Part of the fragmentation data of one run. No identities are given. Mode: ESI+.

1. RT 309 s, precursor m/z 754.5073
M/Z intensity
142.9855 0.07
157.0044 0.08
161.0963 0.07
268.2635 0.09
281.1806 0.06
336.1756 0.07
343.2551 0.07
354.8325 0.07
393.3133 0.05
437.1913 1.00
438.1934 0.36
439.2023 0.16
444.9287 0.08
455.2004 0.06
470.1165 0.06
496.2192 0.08
616.8914 0.06
630.1812 0.07
674.0042 0.06
752.4667 0.08

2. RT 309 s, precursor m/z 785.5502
M/Z intensity
111.1192 0.01
211.2081 0.02
212.2056 0.01
268.2635 1.00
269.2663 0.20
270.2688 0.04
371.3260 0.95
372.3285 0.26
373.3324 0.02
437.1982 0.01

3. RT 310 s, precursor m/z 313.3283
M/Z intensity
105.0296 0.27
106.0378 0.36
121.1000 0.36
143.9285 0.29
145.0948 0.29
149.0587 1.00
169.1198 0.30
180.0838 0.33
181.0883 0.30
211.9856 0.35
268.2637 0.59
275.1063 0.33
277.2140 0.23
280.2280 0.32
281.1573 0.29

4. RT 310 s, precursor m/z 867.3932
M/Z intensity
146.0303 0.04
184.0757 0.05
268.2641 0.05
332.2286 0.05
346.9522 0.05
367.2112 0.06
425.1910 0.04
437.1910 0.10
448.2859 0.04
451.2584 0.06
453.1667 1.00
454.0374 0.06
454.1712 0.20
455.1750 0.10
455.2286 0.05
456.1836 0.09
485.2135 0.05
593.2085 0.05
641.4257 0.04
678.3470 0.05
712.4383 0.05
770.2019 0.05

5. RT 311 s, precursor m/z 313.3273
M/Z intensity
149.0582 1.00
150.0638 0.43
199.9658 0.30
219.1810 0.25
219.2163 0.31
231.9930 0.23
268.2642 0.61
276.1328 0.22
277.2109 0.28
279.2357 0.16
294.2850 0.20
295.2274 0.33

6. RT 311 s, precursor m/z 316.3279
M/Z intensity
105.0318 0.30
106.0856 1.00
117.0734 0.18
123.0418 0.18
149.0585 0.67
175.1450 0.19
212.8983 0.17
255.0906 0.24
268.2672 0.16
285.6925 0.17
300.2856 0.14
313.3207 0.18
314.3214 0.31

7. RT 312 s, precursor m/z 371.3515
M/Z intensity
95.0832 0.04
125.0968 0.04
134.8921 0.04
146.0087 0.04
177.1107 0.05
181.9454 0.04
223.1606 0.04
268.2637 1.00
269.2652 0.24
270.2685 0.04
307.2520 0.04
311.2203 0.03

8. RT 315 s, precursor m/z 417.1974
M/Z intensity
103.0558 0.12
119.0844 1.00
120.0870 0.33
121.0891 0.18
135.0795 0.15
145.0997 0.15
155.1094 0.14
160.1212 0.12
171.1009 0.12
281.1379 0.08
284.1121 0.12
312.2895 0.12
314.2932 0.12
317.1724 0.11
354.0054 0.13
373.0750 0.14
414.2792 0.12
415.2388 0.11

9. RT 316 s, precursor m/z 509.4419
M/Z intensity
126.0638 0.07
163.0706 0.08
177.1108 0.06
183.1005 0.08
185.0778 0.06
208.0873 0.06
222.0573 0.08
223.0895 0.06
229.1252 0.08
237.1354 0.08
251.1635 0.07
265.1472 0.06
266.2072 1.00
267.2099 0.25
268.2151 0.12
399.2672 0.06
404.1325 0.06
427.2803 0.06
447.7978 0.07
449.9966 0.07
457.3649 0.06
507.2725 0.08

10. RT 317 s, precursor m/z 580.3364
M/Z intensity
177.0843 0.07
177.1108 0.08
204.9103 0.07
222.0869 0.08
226.0121 0.10
275.1196 0.08
276.8437 0.09
331.1822 0.08
335.2191 0.11
337.1033 1.00
338.1112 0.14
338.3023 0.10
397.2160 0.07
449.1535 0.08
483.0546 0.06
562.2927 0.07
577.2746 0.08
577.3221 0.06
578.3643 0.07

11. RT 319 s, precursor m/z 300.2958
M/Z intensity
103.0739 0.07
122.0998 0.08
123.1146 0.06
186.0066 0.06
187.1689 0.06
191.1776 0.06
196.9158 0.06
199.0727 0.06
221.1812 0.06
230.9585 0.07
233.1057 0.07
252.2684 0.20
253.2694 0.10
256.7426 0.06
257.2475 0.25
264.2616 0.11
267.1581 0.06
273.1478 0.06
275.2614 0.06
282.2789 1.00
283.2846 0.28
285.2828 0.11

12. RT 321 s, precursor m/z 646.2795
M/Z intensity
105.0330 0.12
106.0358 0.03
149.0592 0.49
150.0634 0.05
315.1215 0.22
316.1258 0.04
317.1270 0.02
331.2002 0.02
332.1492 0.05
333.1506 0.01
337.1040 1.00

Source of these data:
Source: Homo sapiens
Acquired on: maXis
Preparation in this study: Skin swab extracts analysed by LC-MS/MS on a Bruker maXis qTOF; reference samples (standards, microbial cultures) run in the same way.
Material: skin swab
Dataset: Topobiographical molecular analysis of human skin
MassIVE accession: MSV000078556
